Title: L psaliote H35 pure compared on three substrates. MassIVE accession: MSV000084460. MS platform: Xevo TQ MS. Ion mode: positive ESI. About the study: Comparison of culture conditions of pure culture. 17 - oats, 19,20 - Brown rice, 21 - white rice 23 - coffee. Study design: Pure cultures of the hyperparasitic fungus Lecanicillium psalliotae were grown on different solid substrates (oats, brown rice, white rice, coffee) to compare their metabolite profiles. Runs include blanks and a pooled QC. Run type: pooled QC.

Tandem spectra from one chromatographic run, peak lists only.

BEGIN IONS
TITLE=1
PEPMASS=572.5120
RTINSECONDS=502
554.512 100
282.278 44
555.520 39
536.498 28
283.272 12
264.269 11
538.513 11
283.287 10
272.258 9
262.248 8
314.274 7
556.528 7
265.275 6
572.515 5
266.261 5
279.046 5
284.284 4
264.256 4
281.056 4
149.131 4
264.302 3
319.209 3
320.155 3
300.297 3
301.291 3
531.260 3
300.281 3
245.228 3
372.229 3
429.305 3
240.262 2
518.495 2
89.062 2
147.119 2
555.481 2
457.356 2
END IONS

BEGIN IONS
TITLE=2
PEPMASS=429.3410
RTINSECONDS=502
165.091 100
326.965 68
415.037 62
205.126 17
163.112 16
341.022 14
327.968 13
219.140 12
191.105 11
233.157 10
137.096 10
166.094 10
164.119 7
417.031 7
149.096 6
411.365 6
320.309 6
342.997 5
138.101 5
303.234 5
359.301 5
416.026 5
401.336 5
412.360 4
275.200 4
145.100 4
219.130 4
192.106 4
175.109 4
219.174 4
261.183 4
179.104 4
206.126 4
327.988 4
170.112 3
176.153 3
END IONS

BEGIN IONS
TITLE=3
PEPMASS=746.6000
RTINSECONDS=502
659.523 100
660.522 23
577.527 22
672.552 16
661.535 10
579.523 8
673.554 5
578.512 5
184.077 4
491.326 4
586.511 3
578.544 3
577.925 3
413.281 3
687.536 3
337.270 3
119.083 3
318.214 3
325.095 3
475.435 3
706.548 3
703.628 2
547.344 2
716.654 2
239.137 2
715.448 2
164.111 2
410.351 2
517.256 2
355.134 2
643.523 2
359.019 2
277.123 2
641.541 2
649.530 2
705.561 2
END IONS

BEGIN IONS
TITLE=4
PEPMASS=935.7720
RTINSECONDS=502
639.485 100
311.293 74
654.491 73
640.520 60
637.485 58
653.490 50
655.504 47
656.491 44
283.266 39
933.728 38
926.005 35
638.475 33
447.338 30
335.217 29
327.248 27
283.255 26
533.186 24
147.120 23
657.526 23
265.247 21
318.209 21
241.204 20
261.219 20
494.300 20
END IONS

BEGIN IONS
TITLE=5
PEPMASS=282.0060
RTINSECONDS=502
241.905 100
89.059 43
200.004 37
216.147 33
264.158 29
258.228 27
181.903 25
203.052 25
187.149 24
243.144 24
166.909 21
250.161 21
211.898 21
191.177 19
247.248 19
224.075 18
221.060 15
95.090 15
109.039 15
239.169 14
108.900 14
240.904 14
238.173 13
240.926 13
240.098 12
199.120 11
201.064 11
243.908 10
267.001 10
END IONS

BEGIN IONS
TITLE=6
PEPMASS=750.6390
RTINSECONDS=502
488.394 100
489.399 34
498.392 30
498.369 29
480.376 28
470.379 23
480.353 15
481.377 12
499.388 11
293.229 10
489.417 10
471.378 9
236.146 9
488.431 8
470.396 8
353.232 6
500.392 6
END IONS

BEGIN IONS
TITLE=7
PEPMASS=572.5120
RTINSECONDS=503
554.515 100
555.512 54
282.280 40
536.505 40
317.200 23
300.281 20
262.252 20
537.503 19
556.553 17
300.296 15
301.244 13
556.524 12
572.520 11
530.418 11
264.271 10
518.480 10
538.521 10
314.279 10
283.286 8
282.298 8
198.126 8
278.249 8
455.443 7
467.106 7
184.213 7
137.066 7
277.220 6
280.261 6
253.223 6
473.357 6
313.282 5
89.061 5
202.069 5
355.070 5
554.686 5
383.381 5
END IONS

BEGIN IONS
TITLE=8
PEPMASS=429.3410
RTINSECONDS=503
165.091 100
415.035 31
326.965 31
163.116 18
205.125 14
166.096 12
219.136 11
177.090 10
275.199 9
233.149 8
149.098 7
191.104 7
137.097 7
175.111 6
163.106 6
327.961 6
303.243 5
411.356 5
328.968 5
342.021 5
416.045 4
401.340 4
173.137 4
119.083 4
189.134 4
203.145 4
317.249 4
205.110 4
178.096 3
289.213 3
192.110 3
341.007 3
341.027 3
341.124 3
205.160 3
231.179 3
END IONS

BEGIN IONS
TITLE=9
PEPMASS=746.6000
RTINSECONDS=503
659.521 100
660.528 55
659.543 35
577.519 24
317.208 22
184.073 21
490.346 16
478.335 11
170.058 9
661.525 9
251.175 9
445.104 8
441.259 8
578.510 7
662.561 7
578.533 7
643.524 7
705.543 7
89.059 6
659.693 6
349.217 6
416.317 6
688.523 6
579.527 6
708.468 6
687.569 6
357.066 6
675.568 6
362.214 6
723.391 5
379.332 5
442.276 5
463.279 5
475.000 5
704.512 5
706.447 5
END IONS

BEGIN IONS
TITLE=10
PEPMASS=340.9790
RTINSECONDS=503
301.076 100
302.078 30
302.106 5
300.901 5
231.159 4
303.077 4
165.071 4
284.267 4
301.994 4
296.247 3
309.201 3
292.164 3
339.290 3
299.117 2
212.159 2
325.233 2
249.171 2
258.071 2
241.123 2
96.092 2
217.209 2
200.993 2
308.013 2
298.198 1
269.004 1
301.187 1
298.919 1
299.135 1
283.067 1
235.146 1
300.926 1
END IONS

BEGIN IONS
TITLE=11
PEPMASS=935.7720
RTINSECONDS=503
639.490 100
655.492 64
311.296 45
637.480 42
653.453 30
656.499 30
640.499 28
467.339 24
124.086 21
532.190 18
303.125 18
654.477 18
933.719 17
109.034 16
160.078 16
638.474 15
319.226 15
283.259 15
321.096 14
655.457 14
625.431 14
918.714 14
637.505 13
337.279 13
467.298 13
558.157 13
605.381 13
759.636 13
917.717 13
465.362 13
452.266 12
END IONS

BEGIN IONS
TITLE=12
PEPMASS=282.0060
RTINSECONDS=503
241.906 100
239.905 53
265.033 53
241.188 41
267.214 37
173.099 37
274.175 32
224.101 31
143.082 28
237.149 25
266.098 24
267.136 22
147.115 20
164.145 20
211.009 19
241.945 19
166.908 18
239.915 18
117.109 18
88.076 17
136.120 17
243.146 15
225.164 12
243.900 11
267.174 11
202.052 11
185.138 10
243.981 10
225.129 9
END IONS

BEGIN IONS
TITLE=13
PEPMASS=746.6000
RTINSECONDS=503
746.591 100
659.521 47
660.515 22
184.071 19
660.546 18
577.530 15
577.507 10
578.515 9
579.539 7
672.541 5
317.208 4
661.516 4
185.073 4
476.326 4
461.328 3
487.374 3
686.547 3
658.518 3
717.493 3
714.492 3
730.506 3
702.591 3
499.414 3
486.363 3
503.198 2
255.058 2
465.374 2
673.563 2
688.509 2
308.116 2
247.237 2
708.456 2
355.075 2
384.192 2
465.284 2
437.317 2
END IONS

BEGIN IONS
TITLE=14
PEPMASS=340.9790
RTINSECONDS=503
301.077 100
302.080 29
117.107 5
303.088 4
296.176 4
234.136 4
83.045 3
269.053 3
339.309 3
155.873 2
267.177 2
159.018 2
292.166 2
249.251 2
303.069 2
215.868 2
328.153 2
284.047 1
283.052 1
299.127 1
316.231 1
302.273 1
END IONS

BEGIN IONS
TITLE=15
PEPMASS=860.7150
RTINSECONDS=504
581.454 100
579.436 88
582.455 35
580.452 18
580.428 11
301.213 7
583.477 6
END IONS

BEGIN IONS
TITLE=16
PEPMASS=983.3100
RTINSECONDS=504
355.069 100
341.018 52
356.070 38
281.051 35
357.073 28
429.087 26
266.997 19
342.020 17
371.098 13
430.088 12
282.048 9
343.016 8
431.081 6
223.063 6
445.120 5
267.999 5
207.031 5
373.101 4
73.046 4
446.127 4
268.985 3
149.045 3
285.010 3
981.732 3
432.082 3
358.073 3
326.967 3
221.083 2
981.692 2
431.105 2
328.969 2
981.771 2
283.044 2
505.110 2
372.099 2
489.056 2
END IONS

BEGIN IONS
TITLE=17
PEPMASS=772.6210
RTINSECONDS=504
685.536 100
686.542 46
687.547 8
698.566 6
699.570 4
713.607 2
713.519 2
728.635 2
669.529 2
434.370 2
604.524 2
603.544 2
355.077 2
733.549 1
502.346 1
184.079 1
713.542 1
79.057 1
657.172 1
685.742 1
714.562 1
407.317 1
700.581 1
659.537 1
688.542 1
400.935 1
184.067 1
517.342 1
END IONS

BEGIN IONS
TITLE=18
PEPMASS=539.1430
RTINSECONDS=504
283.049 100
281.052 94
282.052 54
417.035 53
284.053 27
343.017 17
505.106 17
328.960 16
341.019 13
418.034 12
506.103 10
416.034 9
327.967 8
285.050 8
326.967 7
147.065 7
223.082 6
419.031 6
221.085 6
342.016 5
73.046 4
329.963 4
344.015 4
225.059 4
149.045 3
301.052 3
325.893 2
207.033 2
222.083 2
157.105 2
415.038 2
327.214 2
150.042 2
133.087 2
149.061 2
300.055 2
END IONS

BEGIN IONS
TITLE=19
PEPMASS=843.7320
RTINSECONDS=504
565.482 100
563.468 74
564.463 50
285.240 48
566.482 44
664.620 32
287.259 13
286.244 10
280.266 8
841.601 6
664.654 5
567.492 5
285.100 5
284.231 5
568.510 5
682.647 5
665.629 5
741.595 4
263.203 4
281.264 4
384.375 4
439.207 4
481.190 4
419.225 3
603.522 3
280.257 3
282.059 3
377.313 3
701.650 3
221.083 3
467.192 3
607.490 3
438.368 2
448.334 2
END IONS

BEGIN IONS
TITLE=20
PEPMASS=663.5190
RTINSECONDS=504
663.517 100
607.388 8
495.258 5
633.454 4
551.351 3
552.336 3
495.283 2
509.375 2
608.394 2
288.086 2
551.332 2
280.264 2
270.072 2
507.360 2
380.259 2
389.160 2
646.521 2
646.616 2
463.212 2
377.339 1
551.491 1
439.210 1
351.247 1
602.368 1
508.367 1
647.638 1
289.093 1
217.086 1
389.285 1
469.356 1
245.137 1
323.089 1
661.520 1
623.401 1
647.436 1
608.430 1
END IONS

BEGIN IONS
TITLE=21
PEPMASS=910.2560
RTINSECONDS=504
355.074 100
341.017 87
355.060 77
415.035 61
281.048 61
489.052 54
356.062 53
282.051 49
476.997 48
357.065 41
908.730 40
908.677 37
356.078 37
337.234 35
475.003 34
491.046 33
430.087 32
267.003 32
490.226 30
498.379 29
565.077 28
222.082 28
400.972 24
121.103 24
207.035 24
431.080 20
653.470 20
223.063 20
429.094 19
339.293 17
417.036 16
415.003 16
312.271 16
105.048 16
563.067 16
231.216 15
END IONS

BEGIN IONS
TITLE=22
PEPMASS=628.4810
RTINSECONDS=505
237.080 100
276.273 64
239.074 44
238.077 39
581.475 39
568.476 37
357.074 35
589.474 28
262.252 25
354.377 24
455.387 24
527.373 22
89.057 21
373.230 17
355.070 16
568.455 14
351.254 14
213.169 13
605.841 13
282.052 13
347.201 13
507.104 13
167.090 12
306.274 12
317.196 12
613.490 12
615.508 11
167.145 11
612.609 11
281.048 11
586.503 11
93.061 11
567.518 11
END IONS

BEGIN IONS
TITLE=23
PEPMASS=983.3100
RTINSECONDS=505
355.069 100
341.020 45
281.051 44
356.069 37
429.089 33
267.000 21
342.017 19
357.066 17
282.055 13
371.097 12
430.085 11
207.029 9
73.048 9
431.087 8
283.051 7
268.005 6
223.067 5
73.037 5
372.103 5
343.022 4
430.110 4
981.757 3
269.005 3
415.027 3
285.011 3
981.702 3
342.035 3
358.068 2
268.972 2
445.112 2
324.991 2
415.062 2
373.103 2
446.115 2
268.992 2
299.062 2
END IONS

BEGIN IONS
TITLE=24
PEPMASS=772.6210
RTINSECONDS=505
685.542 100
686.541 55
698.571 14
687.537 9
699.580 5
407.311 5
713.531 3
699.554 3
669.552 3
714.533 3
341.032 2
184.072 2
365.166 2
713.581 2
669.531 2
503.373 2
744.583 2
434.362 2
355.077 2
58.063 2
502.347 2
149.052 2
631.460 2
447.282 1
669.974 1
738.547 1
530.435 1
416.301 1
337.268 1
316.173 1
603.529 1
670.558 1
417.297 1
380.264 1
701.579 1
344.005 1
END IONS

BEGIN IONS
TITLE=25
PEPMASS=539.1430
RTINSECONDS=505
283.049 100
281.052 76
282.052 43
417.033 34
343.014 22
284.051 20
147.066 16
505.101 12
418.046 10
285.044 9
416.037 7
341.019 7
328.956 7
149.065 6
506.114 6
418.029 6
133.083 6
223.078 5
415.033 5
221.092 5
419.038 4
344.025 4
328.971 4
149.045 4
327.200 4
326.965 4
207.031 4
329.965 3
345.012 3
177.111 3
342.016 3
251.993 3
223.061 3
522.446 3
267.210 2
327.001 2
END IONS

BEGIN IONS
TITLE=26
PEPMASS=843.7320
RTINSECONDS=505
565.476 100
563.463 73
285.240 58
564.473 32
566.482 28
565.501 26
286.243 21
664.620 17
562.475 9
287.261 7
377.315 7
665.616 6
301.187 6
287.241 5
284.240 4
207.038 4
801.518 4
288.240 3
285.109 3
622.497 3
262.253 3
825.391 3
224.100 3
424.155 3
567.503 3
690.501 3
570.466 3
468.163 3
562.448 3
628.600 3
701.630 2
END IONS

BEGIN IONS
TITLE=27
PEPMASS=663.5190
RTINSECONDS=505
663.517 100
607.399 17
495.260 10
608.387 10
551.325 8
607.375 7
293.136 6
551.292 4
203.185 3
365.261 3
552.332 3
607.448 3
551.341 3
496.252 3
495.277 3
622.378 3
647.611 2
163.068 2
631.574 2
294.133 2
536.386 2
508.356 2
498.459 2
567.616 2
586.392 2
661.443 2
121.102 2
291.154 2
355.293 2
359.018 2
574.004 2
150.086 2
646.602 2
215.171 2
439.195 2
END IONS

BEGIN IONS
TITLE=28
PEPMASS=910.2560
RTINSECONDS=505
355.073 100
400.989 47
221.083 43
282.054 24
415.036 24
341.021 23
281.054 21
416.036 20
613.480 19
489.062 19
490.068 19
908.734 19
357.072 18
356.074 18
908.698 17
549.031 16
319.229 15
551.037 15
521.416 14
430.089 14
908.575 14
281.066 14
475.000 13
536.303 13
615.476 12
343.008 12
401.979 12
429.090 12
157.103 11
516.236 11
401.995 11
727.089 10
337.225 10
261.216 9
597.497 9
838.590 9
END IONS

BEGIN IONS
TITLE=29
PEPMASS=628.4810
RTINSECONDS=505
628.489 100
238.081 14
237.077 13
355.068 9
276.270 7
249.056 5
147.068 4
589.516 3
221.082 3
356.048 3
568.450 3
239.077 2
356.066 2
357.075 2
149.088 2
416.035 2
244.132 2
588.439 2
349.195 2
343.295 2
223.082 2
612.616 2
555.298 2
159.119 2
208.032 2
317.213 1
107.087 1
587.425 1
219.171 1
392.262 1
559.442 1
268.011 1
486.372 1
590.490 1
END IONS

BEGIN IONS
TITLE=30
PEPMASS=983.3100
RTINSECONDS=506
355.069 100
341.019 40
356.070 38
281.053 31
266.999 25
357.066 21
429.086 20
342.016 12
282.051 12
283.053 7
343.018 7
430.088 7
371.101 7
207.030 6
223.065 5
431.085 5
268.000 5
372.105 4
415.034 3
269.005 3
221.080 3
73.045 3
225.040 3
345.015 2
445.111 2
358.076 2
339.038 2
268.991 2
285.006 2
373.081 2
981.713 2
148.069 2
297.081 1
921.771 1
653.540 1
505.092 1
END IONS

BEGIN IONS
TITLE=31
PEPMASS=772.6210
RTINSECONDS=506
685.537 100
686.539 52
687.547 8
698.572 7
688.547 6
519.305 4
699.558 4
731.354 4
398.176 3
730.362 3
603.521 3
687.521 2
713.532 2
736.588 2
725.542 2
500.369 2
281.048 2
516.407 2
604.527 2
220.107 2
534.973 2
671.464 2
755.599 2
171.063 2
715.532 2
266.994 2
418.305 2
740.575 2
184.074 2
340.991 2
732.598 2
733.546 2
645.345 2
731.551 2
455.328 1
355.065 1
END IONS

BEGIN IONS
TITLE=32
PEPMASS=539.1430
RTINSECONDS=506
283.050 100
281.050 58
417.037 34
282.050 30
284.047 24
418.036 20
505.102 15
343.021 12
327.204 11
147.069 10
328.963 9
221.081 8
344.021 7
223.079 6
506.119 5
419.041 5
89.060 5
149.049 4
415.047 4
327.966 4
208.031 4
135.123 4
415.029 4
521.420 4
149.038 3
499.436 3
344.001 3
415.817 3
160.073 3
301.054 3
521.446 3
337.158 3
521.144 2
223.057 2
207.031 2
326.981 2
END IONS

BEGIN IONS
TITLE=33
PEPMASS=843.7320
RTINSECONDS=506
565.481 100
563.463 84
564.470 53
285.241 53
566.482 28
664.618 10
567.491 8
286.241 7
701.647 5
469.183 5
287.262 5
682.625 4
515.303 4
683.621 4
665.602 3
262.204 3
287.248 3
567.467 3
683.645 3
285.112 3
284.237 3
841.637 3
400.987 3
408.794 3
443.187 2
316.150 2
END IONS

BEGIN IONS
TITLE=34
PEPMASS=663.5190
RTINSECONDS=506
663.515 100
607.394 61
551.324 39
608.394 26
495.265 12
287.090 11
521.393 8
453.137 6
552.339 6
552.311 5
298.279 4
260.102 4
661.987 4
440.202 4
407.302 4
552.357 3
283.257 3
475.009 3
313.271 3
147.064 3
495.500 3
636.058 3
187.026 2
195.061 2
264.270 2
608.340 2
496.258 2
377.337 2
149.140 2
647.616 2
135.123 2
337.170 2
396.056 2
439.204 2
255.243 2
422.310 2
END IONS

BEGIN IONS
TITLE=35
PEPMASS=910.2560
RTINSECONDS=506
356.076 100
355.072 78
281.051 57
400.991 56
908.747 54
400.974 53
415.038 47
489.061 43
452.279 41
341.022 39
908.697 38
147.066 32
629.483 29
475.000 29
563.070 26
402.982 24
401.990 23
357.074 20
452.347 19
207.034 18
475.995 17
149.046 17
447.122 17
342.007 17
601.534 17
499.394 17
221.086 16
222.086 16
333.197 15
538.310 15
550.027 15
490.056 15
283.041 15
335.227 14
418.992 14
223.068 14
END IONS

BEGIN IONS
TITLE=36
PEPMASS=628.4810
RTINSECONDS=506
237.079 100
238.081 56
355.067 29
239.080 27
357.066 24
356.072 19
317.205 17
276.272 14
355.081 12
356.057 10
133.092 10
568.467 8
135.117 7
589.453 7
275.204 6
157.090 6
344.009 6
394.309 6
257.084 5
580.097 5
375.250 5
225.041 5
319.203 5
149.139 5
165.094 5
279.132 5
281.044 5
306.104 5
579.393 5
282.053 5
489.171 5
326.960 4
245.229 4
277.219 4
320.225 4
354.364 4
END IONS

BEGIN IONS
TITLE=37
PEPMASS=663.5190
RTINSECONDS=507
607.389 100
551.330 58
608.388 43
495.263 23
663.520 22
552.331 22
541.232 18
214.916 13
543.231 11
609.400 11
553.333 10
542.224 10
640.516 9
647.813 8
496.271 8
648.848 7
542.248 7
614.748 6
539.242 6
640.318 6
493.101 6
170.929 6
555.251 6
583.243 5
584.221 5
655.305 5
562.683 5
623.206 5
628.554 5
573.271 5
649.007 5
624.676 5
583.054 5
167.032 5
621.307 5
287.088 5
END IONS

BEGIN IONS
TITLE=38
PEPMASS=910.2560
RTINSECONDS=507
355.071 100
489.057 85
831.670 80
639.304 78
757.005 56
498.372 55
230.085 53
619.530 51
846.412 50
356.067 49
692.468 49
735.237 49
714.600 47
639.385 46
107.083 45
908.635 45
855.045 44
662.595 41
481.904 41
275.206 40
873.451 40
742.300 40
792.224 40
509.404 38
583.018 38
281.049 38
760.011 38
869.140 37
714.307 37
768.867 37
813.923 36
893.730 36
229.203 36
586.248 36
360.296 33
606.740 33
END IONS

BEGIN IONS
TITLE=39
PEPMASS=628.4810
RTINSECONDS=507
237.080 100
152.059 46
536.779 44
238.079 42
356.074 38
239.076 35
467.244 34
453.223 32
214.921 22
319.200 21
316.175 20
618.067 20
615.724 20
601.274 19
553.671 19
355.066 19
105.070 19
615.307 19
160.052 18
460.686 18
162.041 18
547.246 18
554.953 18
596.803 17
495.692 17
504.509 17
603.261 17
END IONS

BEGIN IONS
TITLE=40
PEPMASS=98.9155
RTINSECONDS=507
94.005 100
53.053 62
93.882 52
93.086 49
END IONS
